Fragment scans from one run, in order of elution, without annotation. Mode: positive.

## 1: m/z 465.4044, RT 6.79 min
99.117 55
118.075 55
127.147 69
128.153 49
133.086 504
134.088 65
149.037 47
158.992 61
166.087 57
167.101 47
177.112 382
178.117 90
183.210 71
195.125 81
221.139 61
227.239 71
239.155 110
271.267 112
272.268 49
283.176 999
284.179 118
291.124 53
306.180 51
315.285 77
409.217 53
421.350 61
430.251 53
430.338 55

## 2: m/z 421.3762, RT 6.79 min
89.059 82
91.125 57
110.103 50
127.149 110
128.153 59
133.086 590
134.089 94
148.077 55
151.097 82
177.113 398
178.116 50
183.209 50
195.123 112
196.119 53
221.137 107
230.166 53
239.149 999
240.150 151
241.156 53
250.157 66
252.159 55
266.225 62
269.140 73
296.180 50
315.287 55
414.244 53
417.175 55
419.180 64

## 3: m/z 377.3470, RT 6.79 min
85.105 43
96.965 40
97.102 43
99.117 47
100.119 49
109.100 38
113.130 36
113.149 38
127.148 75
133.087 391
134.088 36
151.097 81
164.148 53
177.014 49
177.113 169
183.219 75
189.145 43
195.122 999
196.123 107
197.131 36
227.231 40
237.916 47
269.147 28
309.167 47
315.286 45
358.270 43
359.317 45

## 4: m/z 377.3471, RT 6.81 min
86.871 34
98.100 31
107.071 60
113.132 37
123.081 46
133.085 316
134.088 26
141.160 29
151.098 36
152.099 27
173.068 33
177.110 89
183.210 49
195.123 999
196.127 64
209.071 36
230.151 30
250.089 27
271.273 27
273.256 29
277.006 30
282.246 27
293.214 29
295.018 27
313.150 29
361.283 43
371.211 27

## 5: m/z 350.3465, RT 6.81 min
97.098 28
105.032 29
113.133 22
114.135 29
118.079 25
127.148 83
128.154 21
133.086 175
134.087 27
144.994 25
151.096 999
152.100 167
163.098 27
183.166 25
183.211 64
195.057 22
217.146 25
243.035 22
260.110 22
271.265 22
296.245 28
303.178 26
307.102 27
316.275 27
333.300 426
334.300 103

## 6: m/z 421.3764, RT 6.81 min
111.006 34
133.085 388
134.090 60
135.105 35
141.160 54
151.101 34
175.093 42
177.108 89
178.118 35
185.082 82
195.120 42
208.918 37
221.137 111
223.235 35
239.148 999
240.158 136
241.172 35
290.080 40
312.149 57
315.233 44
333.305 35
340.128 35
377.314 54
379.226 37
403.325 35
415.179 45
415.249 45
419.330 44

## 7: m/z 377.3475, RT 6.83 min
93.070 41
107.070 80
111.044 45
114.131 62
125.130 45
127.153 52
133.085 172
134.090 86
149.139 54
151.097 177
155.110 54
156.097 43
177.113 41
183.213 80
195.057 41
195.122 999
196.124 138
197.133 43
207.983 50
217.122 52
227.243 45
229.156 41
276.999 47
281.246 60
297.136 47
316.806 43
333.066 56
335.691 50

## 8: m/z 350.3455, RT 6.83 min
83.993 30
89.059 27
96.092 25
118.964 27
127.148 43
133.086 176
134.093 30
141.162 32
151.096 999
152.098 105
153.101 52
157.050 29
178.049 29
178.132 25
179.139 28
183.208 42
193.167 30
237.218 27
270.136 28
271.258 29
273.246 27
329.176 25
332.178 30
333.033 25
333.300 285
334.301 139
341.174 28
347.157 29

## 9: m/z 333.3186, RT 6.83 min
105.033 159
106.040 71
109.102 49
118.077 49
123.896 54
127.150 54
133.088 125
141.089 49
142.166 49
149.060 999
150.062 78
151.071 49
151.096 473
152.096 59
153.094 54
183.215 47
201.163 47
209.016 51
219.134 47
241.175 49
268.182 61
288.190 61
288.700 105
294.168 54
330.766 54
331.182 51

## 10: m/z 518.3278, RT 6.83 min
101.038 46
104.024 50
117.073 46
145.068 174
147.049 52
177.098 68
178.108 52
183.226 50
189.095 110
191.076 64
192.076 73
193.062 48
199.124 50
205.125 77
221.140 46
233.123 234
239.089 46
245.932 48
265.109 46
279.123 54
279.224 50
321.173 999
322.178 131
339.181 50
340.215 48
415.755 48
417.232 54
483.258 100

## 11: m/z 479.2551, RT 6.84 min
119.069 28
133.086 143
149.132 27
161.128 25
177.112 171
178.118 34
183.210 64
189.095 30
221.141 69
227.243 32
231.045 30
265.161 37
271.261 136
277.145 31
278.147 35
279.144 44
283.174 826
291.205 25
315.297 45
317.153 27
377.326 33
379.326 36
399.307 118
400.312 86
465.378 999
465.462 34
466.387 110
475.804 31

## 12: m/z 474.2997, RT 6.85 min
101.042 62
104.024 67
114.971 58
117.072 62
121.101 86
133.088 79
140.914 62
147.048 113
167.096 79
177.113 72
179.096 65
189.042 55
189.092 279
190.091 62
191.087 55
199.127 72
207.175 53
210.133 65
235.098 118
239.112 65
240.099 53
258.208 60
277.146 999
278.146 130
362.763 77
373.717 163
377.326 286
441.234 62

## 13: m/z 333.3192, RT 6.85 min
105.033 289
106.033 62
127.149 60
130.087 57
133.086 81
149.059 999
150.065 88
151.097 187
167.073 60
183.212 60
288.695 55
291.195 52
297.705 68
305.245 52
309.907 49
314.273 49

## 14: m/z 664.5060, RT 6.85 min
105.035 279
136.083 267
155.076 314
161.123 279
167.111 232
215.091 290
241.148 244
259.267 337
267.161 267
273.144 244
295.148 290
300.711 244
304.981 256
331.156 256
337.098 360
365.139 999
366.143 337
476.286 279
487.363 256
587.136 256
587.362 267
612.447 244
644.465 256
654.234 256
658.881 267
660.519 302
661.528 616
662.437 244

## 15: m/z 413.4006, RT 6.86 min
95.085 130
105.070 66
107.086 105
109.100 62
117.072 64
133.100 83
135.123 99
142.080 87
147.114 87
159.117 225
162.132 91
171.118 76
177.129 76
199.146 130
201.165 101
221.224 89
255.210 124
261.258 74
273.221 74
287.278 91
325.286 83
379.319 74
393.302 62
393.348 66
395.366 999
396.369 308
411.240 64
411.355 109

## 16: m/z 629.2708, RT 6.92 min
95.089 418
105.037 454
107.086 400
123.121 381
153.175 381
163.074 999
164.075 563
165.084 436
201.163 400
223.125 363
229.045 381
233.961 418
261.109 799
265.110 418
302.195 381
335.167 363
337.105 618
339.128 363
355.753 381
364.420 527
368.218 381
394.347 509
428.929 454
430.408 363
446.109 400
455.209 363
588.297 381
627.288 381

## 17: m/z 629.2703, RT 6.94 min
105.031 386
106.033 368
110.977 351
147.121 351
161.133 351
163.077 438
164.077 403
170.109 438
189.020 351
197.117 403
218.125 368
261.107 964
267.177 368
295.192 403
301.252 368
325.207 438
337.103 999
407.232 403
412.667 456
427.350 561
428.370 508
438.132 368
453.230 368
457.286 438
541.356 368
583.773 421
626.920 403
627.502 386

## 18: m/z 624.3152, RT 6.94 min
76.029 122
105.033 354
105.138 103
106.038 96
141.113 88
151.181 88
163.075 999
164.079 365
173.144 92
177.119 100
221.118 280
245.219 107
255.234 122
257.107 96
306.967 96
311.254 177
332.112 100
337.104 295
365.135 125
369.128 100
370.132 96
427.174 273
427.355 195
428.170 96
429.361 103
445.359 254
621.386 85
621.454 133

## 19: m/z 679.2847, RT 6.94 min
102.072 45
105.067 56
125.063 43
167.055 43
177.096 45
203.111 45
233.153 45
304.210 45
324.077 45
337.104 303
338.107 214
341.156 66
345.152 47
360.132 43
362.805 45
365.136 999
365.221 47
366.139 299
367.148 157
383.217 54
385.244 49
465.027 54
545.257 51
559.844 49
676.483 54
677.334 47
677.485 99
677.719 45

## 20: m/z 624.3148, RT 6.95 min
105.035 322
106.037 100
135.119 48
141.117 78
163.075 999
164.076 239
173.102 46
183.000 46
192.089 54
199.146 48
221.118 229
255.230 131
313.273 46
330.853 48
333.171 48
337.102 145
365.122 46
369.130 171
370.133 70
427.166 58
428.182 62
445.370 62
446.371 56
503.307 58
607.258 58
620.434 111
621.438 111
621.837 48

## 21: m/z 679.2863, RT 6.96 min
95.091 36
121.029 36
131.007 43
159.115 34
210.047 44
275.136 39
283.152 48
297.167 36
298.271 34
315.233 36
335.185 36
337.103 315
338.109 135
339.118 36
343.153 43
355.253 56
365.133 999
366.138 286
367.138 56
399.199 39
400.687 41
439.402 41
471.145 39
553.825 36
559.303 39
659.524 34
677.477 97
677.533 37

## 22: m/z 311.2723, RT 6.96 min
101.042 469
106.040 387
121.104 428
135.117 530
145.027 387
149.060 306
161.095 489
169.156 387
175.117 387
202.873 408
212.176 408
231.135 387
255.179 387
276.725 387
290.680 449
293.292 408
309.128 999

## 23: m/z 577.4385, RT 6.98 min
84.115 65
107.086 83
109.103 78
123.040 78
153.978 65
183.114 65
267.166 114
285.174 148
286.175 72
293.183 80
303.180 189
304.185 91
337.104 225
349.272 72
366.141 93
379.199 67
397.347 960
398.346 179
399.352 93
414.264 70
415.353 145
416.363 122
495.371 350
496.376 83
513.379 135
514.387 85
575.352 83
575.414 999

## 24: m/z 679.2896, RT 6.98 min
120.025 65
145.099 65
153.091 65
155.103 91
163.076 82
178.116 62
199.124 62
223.123 68
265.159 65
285.279 105
295.247 62
322.969 62
337.105 733
338.107 209
365.136 999
366.138 320
383.140 71
408.666 65
421.283 62
459.274 68
629.437 65
640.343 71
658.417 102
661.466 68
676.424 91
676.460 79
677.414 76
677.467 150

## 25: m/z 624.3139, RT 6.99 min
105.034 341
106.036 71
142.166 24
149.132 41
163.076 999
164.079 124
221.118 323
222.127 42
222.936 25
249.153 25
285.179 26
307.036 25
323.247 40
328.225 26
332.207 26
369.132 144
369.275 36
370.139 55
412.360 27
427.178 50
433.189 35
462.424 26
504.347 26
507.195 38
607.251 33
620.420 32
620.454 32
621.374 33

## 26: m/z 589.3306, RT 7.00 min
155.992 194
195.115 179
227.156 171
233.110 224
239.068 186
267.164 186
280.112 186
282.126 425
283.131 261
337.107 999
338.114 283
371.294 201
371.796 313
380.305 179
380.802 216
426.338 209
469.356 306
475.237 179
485.347 209
510.337 380
546.364 380
547.341 246
551.362 701
568.385 186
569.374 581
570.367 179
587.310 231
587.400 254

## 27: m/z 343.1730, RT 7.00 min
98.098 50
105.034 576
106.040 59
113.961 54
121.100 43
124.965 43
129.860 54
162.996 43
163.075 999
163.116 61
164.079 215
164.118 57
172.028 48
213.179 45
227.141 45
240.231 48
248.900 50
259.171 61
262.186 45
265.169 57
275.275 57
296.290 52
301.146 100
303.933 50
307.263 63
321.152 45
327.181 45
341.358 45

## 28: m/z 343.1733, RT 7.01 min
102.060 55
104.949 48
105.034 483
106.039 53
118.088 48
135.041 68
137.879 46
143.079 60
158.009 51
163.075 999
164.080 109
203.188 46
231.129 60
234.232 46
235.240 55
240.231 48
267.154 53
279.231 63
297.263 46
301.142 53
302.199 51
305.245 65
322.154 48
324.190 53
325.206 68
325.265 46
341.193 60
341.270 48

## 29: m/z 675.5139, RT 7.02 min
79.963 40
112.117 38
117.092 42
141.112 40
163.076 38
195.096 40
241.132 37
243.134 37
266.125 45
270.257 40
309.103 37
321.241 38
337.107 459
338.116 80
343.165 50
344.156 56
346.236 37
361.287 37
364.929 50
365.136 999
366.137 114
399.021 38
417.386 37
422.328 38
503.200 38
505.357 51
514.351 37
667.001 40

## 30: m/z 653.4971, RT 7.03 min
133.088 48
155.108 31
161.133 31
162.910 39
170.080 40
177.118 58
243.115 33
311.256 64
337.104 999
338.105 190
339.120 36
339.150 39
349.808 36
356.196 40
359.223 39
365.135 46
366.139 64
395.189 33
417.013 39
437.331 36
465.349 40
482.346 37
483.383 33
575.417 34
588.307 33
647.417 43
648.728 33
651.232 33

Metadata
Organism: Homo sapiens
Instrument: maXis
Preparation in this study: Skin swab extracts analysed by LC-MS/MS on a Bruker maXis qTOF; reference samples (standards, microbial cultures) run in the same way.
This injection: material: skin swab
Study: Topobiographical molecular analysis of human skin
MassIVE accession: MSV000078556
